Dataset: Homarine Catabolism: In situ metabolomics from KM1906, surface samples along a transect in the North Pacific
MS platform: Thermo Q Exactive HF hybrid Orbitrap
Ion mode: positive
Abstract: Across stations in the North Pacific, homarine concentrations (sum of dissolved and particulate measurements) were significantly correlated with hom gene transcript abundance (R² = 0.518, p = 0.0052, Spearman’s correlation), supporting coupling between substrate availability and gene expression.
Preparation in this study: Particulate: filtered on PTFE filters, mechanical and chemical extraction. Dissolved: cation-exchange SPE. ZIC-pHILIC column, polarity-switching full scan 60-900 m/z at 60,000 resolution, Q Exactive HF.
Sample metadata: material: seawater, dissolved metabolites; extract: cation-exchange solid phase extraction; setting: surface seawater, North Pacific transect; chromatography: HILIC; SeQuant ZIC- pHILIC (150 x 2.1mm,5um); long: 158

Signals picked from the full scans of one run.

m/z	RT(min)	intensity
259.148	19.80	4.3e5
123.041	19.80	2.3e5
124.087	19.81	1.6e5
75.101	19.83	1.3e5
102.092	19.84	1.1e5
113.108	19.86	2.7e5
119.069	19.86	2.5e5
88.076	19.97	3.0e5
62.061	20.00	2.9e5
98.072	20.01	2.0e5
124.087	20.05	1.7e5
98.072	20.25	1.9e5
229.073	20.26	7.9e4
123.041	20.28	2.2e5
119.069	20.29	2.7e5
111.092	20.31	1.0e5
62.061	20.43	2.9e5
62.061	20.62	2.7e5
112.062	20.62	1.6e5
96.958	20.70	1.1e5
170.027	20.73	1.0e5
62.061	20.78	2.7e5
119.069	20.84	2.7e5
88.076	20.91	3.0e5
137.984	20.91	1.4e5
124.087	20.99	1.6e5
136.950	20.99	8.0e4
96.958	21.08	9.5e4
98.072	21.10	2.1e5
203.956	21.13	9.8e4
452.882	21.32	8.8e4
228.069	21.43	6.1e5
245.096	21.43	1.9e5
100.113	21.46	8.6e4
62.061	21.52	2.6e5
142.948	21.52	9.2e4
162.929	21.55	2.0e5
143.040	21.57	1.4e5
61.040	21.61	4.9e5
64.017	21.69	2.2e5
186.944	21.77	1.1e5
98.072	21.81	2.2e5
124.087	21.88	1.5e5
164.930	21.89	1.0e5
202.922	21.91	2.6e5
128.954	21.92	2.8e6
234.918	21.92	3.1e5
168.946	21.92	2.5e5
144.928	21.92	2.1e5
268.894	21.94	1.2e5
274.911	21.94	1.1e5
98.072	21.97	3.5e7
85.077	21.97	1.2e7
101.071	21.97	5.1e6
112.087	21.97	4.5e6
97.077	21.97	1.8e6
70.066	21.97	1.7e6
113.071	21.97	1.5e6
73.077	21.97	1.3e6
74.061	21.97	1.3e6
137.082	21.97	1.3e6
99.056	21.97	1.3e6
109.077	21.97	1.1e6
75.056	21.97	1.0e6
140.082	21.97	9.6e5
122.072	21.97	7.2e5
72.082	21.97	7.2e5
114.067	21.97	6.9e5
110.072	21.97	6.8e5
87.056	21.97	6.6e5
111.080	21.97	5.8e5
88.076	21.97	5.2e5
212.074	21.97	5.1e5
95.061	21.97	4.5e5
100.076	21.97	3.7e5
84.045	21.97	3.5e5
126.067	21.97	3.2e5
60.045	21.97	3.2e5
125.071	21.97	3.1e5
86.061	21.97	3.0e5
96.056	21.97	2.8e5
94.066	21.97	2.7e5
111.056	21.97	2.6e5
102.092	21.97	2.5e5
138.066	21.97	2.0e5
80.050	21.97	1.9e5
115.051	21.97	1.9e5
123.056	21.97	1.5e5
166.098	21.97	1.4e5
156.077	21.97	1.3e5
69.046	21.97	1.0e5
202.109	21.97	1.0e5
136.022	21.97	9.9e4
120.056	21.97	8.3e4
